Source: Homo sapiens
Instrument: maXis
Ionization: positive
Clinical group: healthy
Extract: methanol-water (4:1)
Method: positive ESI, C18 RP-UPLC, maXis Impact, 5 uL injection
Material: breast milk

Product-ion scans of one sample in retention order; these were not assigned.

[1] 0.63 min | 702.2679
# TALL (>20%)
362.0977	163.0590	365.1060
# MEDIUM (5-20%)
325.1107	353.0901	145.0485	363.0992	281.0697	272.0658	263.0600

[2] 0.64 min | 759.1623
# TALL (>20%)
483.1046	321.0473	261.0277	435.0583	603.1331	417.0512	279.0380
# MEDIUM (5-20%)
436.0566	484.1026	437.0525

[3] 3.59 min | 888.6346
# TALL (>20%)
286.1765	211.1470	183.1499
# MEDIUM (5-20%)
120.0786	219.1172	751.3572	201.0824	349.1665	184.1493	191.1441

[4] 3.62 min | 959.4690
# TALL (>20%)
286.1753	211.1445
# MEDIUM (5-20%)
183.1472	287.1779	858.4111	189.1206	385.2503
# SHORT (<5%)
288.1824	212.1421	859.4206

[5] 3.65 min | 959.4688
# TALL (>20%)
286.1747	183.1486	211.1436
# MEDIUM (5-20%)
287.1800	189.1251	86.0977	385.2400	858.9023	858.3976	184.1511

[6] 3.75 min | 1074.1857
# TALL (>20%)
286.1750
# MEDIUM (5-20%)
183.1509	287.1737	211.1443	252.1383	978.7906	189.1243	940.1044	897.5433	385.2347

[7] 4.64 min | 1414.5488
# TALL (>20%)
310.2129	183.1496	185.1641	453.2466	211.1436	552.3146	213.1600	423.2968	395.2998	311.2174

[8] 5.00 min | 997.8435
# TALL (>20%)
226.1188	183.1481	211.1441	198.1232	436.2523	323.1729	716.3596
# MEDIUM (5-20%)
268.1638	227.1201	169.0959

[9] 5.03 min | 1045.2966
# TALL (>20%)
226.1198	211.1430	183.1493	198.1239	323.1686	245.1270	436.2542	226.1556
# MEDIUM (5-20%)
197.1301	410.2384

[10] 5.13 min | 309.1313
# TALL (>20%)
309.1287	237.1013
# MEDIUM (5-20%)
255.1092	101.0625	219.0942	188.9843	133.0120	286.0695	164.0712	151.1056

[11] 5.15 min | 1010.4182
# TALL (>20%)
226.1193	183.1499	211.1432	198.1253	323.1688	169.1348	197.1283	436.2591	598.3027	624.3696

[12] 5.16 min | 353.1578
# TALL (>20%)
353.1567
# MEDIUM (5-20%)
299.1546	189.9813	192.9245	333.0998	200.9675	267.1203	205.0007	216.9591
# SHORT (<5%)
253.0022

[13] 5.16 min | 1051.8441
# TALL (>20%)
226.1168	183.1487	211.1438	203.1211	436.2554	155.1188	354.1810
# MEDIUM (5-20%)
323.1723	169.1326	327.1660

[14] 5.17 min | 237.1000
# TALL (>20%)
237.1012	201.0784	219.0926	183.0719
# MEDIUM (5-20%)
125.9376	184.0696	203.0064	166.0531	144.0163
# SHORT (<5%)
175.0720

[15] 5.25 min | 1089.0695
# TALL (>20%)
226.1166	211.1418	381.2087	354.1774	268.1273	624.3697	453.2421	286.1436	183.1501	110.0733

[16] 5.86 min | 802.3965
# TALL (>20%)
337.2745	338.2771	220.0366
# MEDIUM (5-20%)
466.1255	556.3065	250.0440	286.0668
# SHORT (<5%)
268.0528	430.1061	767.3815

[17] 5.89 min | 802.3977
# TALL (>20%)
337.2714	338.2764	220.0374
# MEDIUM (5-20%)
339.2738	250.0476

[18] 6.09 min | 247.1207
# TALL (>20%)
247.1197	229.1151	211.1019	124.0855
# MEDIUM (5-20%)
165.0831	110.9709	185.0642	198.1337	203.0902	215.0811

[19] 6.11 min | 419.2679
# TALL (>20%)
265.1321	247.1214
# MEDIUM (5-20%)
229.1097	211.1004	283.1415	266.1345
# SHORT (<5%)
248.1235

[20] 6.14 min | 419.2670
# TALL (>20%)
265.1307	247.1212
# MEDIUM (5-20%)
229.1106	211.0983	266.1353	283.1398	248.1248

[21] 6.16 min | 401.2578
# TALL (>20%)
265.1314	247.1183
# MEDIUM (5-20%)
211.0982	229.1114	327.1834	266.1331	283.1427	247.0794	231.0876	247.3035

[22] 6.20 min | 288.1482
# TALL (>20%)
247.1198	265.1307	229.1080
# MEDIUM (5-20%)
211.1013	124.9997	160.9927	283.1389	212.1014	230.1116	228.1362

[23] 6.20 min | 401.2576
# TALL (>20%)
265.1327	247.1209	229.1109
# MEDIUM (5-20%)
266.1390	309.1727	291.1625	303.0540	231.0889	211.0990	259.0634

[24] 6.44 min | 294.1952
# TALL (>20%)
275.1526	167.0222	130.9989	239.1341
# MEDIUM (5-20%)
149.0139	276.1514	223.0475	257.1449	95.0823	257.2164

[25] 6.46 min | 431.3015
# TALL (>20%)
223.0470	275.1525	331.1791	349.1895	203.1116	149.0123	293.1615	167.0219	131.0008	257.1420

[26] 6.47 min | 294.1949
# TALL (>20%)
275.1544	167.0207	257.1424	239.1323	131.0020
# MEDIUM (5-20%)
223.0479	149.0119	276.1532	112.9905	116.9886

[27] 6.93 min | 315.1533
# TALL (>20%)
275.1538	293.1626	257.1419
# MEDIUM (5-20%)
239.1302	271.0963	291.1235	105.0359	309.1324	276.1538	151.0209

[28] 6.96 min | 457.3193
# TALL (>20%)
275.1526	293.1632	257.1409
# MEDIUM (5-20%)
276.1552	239.1321	294.1661
# SHORT (<5%)
277.1835	311.1743

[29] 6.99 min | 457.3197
# TALL (>20%)
275.1520	293.1628	257.1425
# MEDIUM (5-20%)
239.1319	276.1566	277.1845
# SHORT (<5%)
294.1669	311.1751

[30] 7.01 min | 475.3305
# TALL (>20%)
275.1512	293.1617	257.1410
# MEDIUM (5-20%)
276.1584	239.1315	457.3148
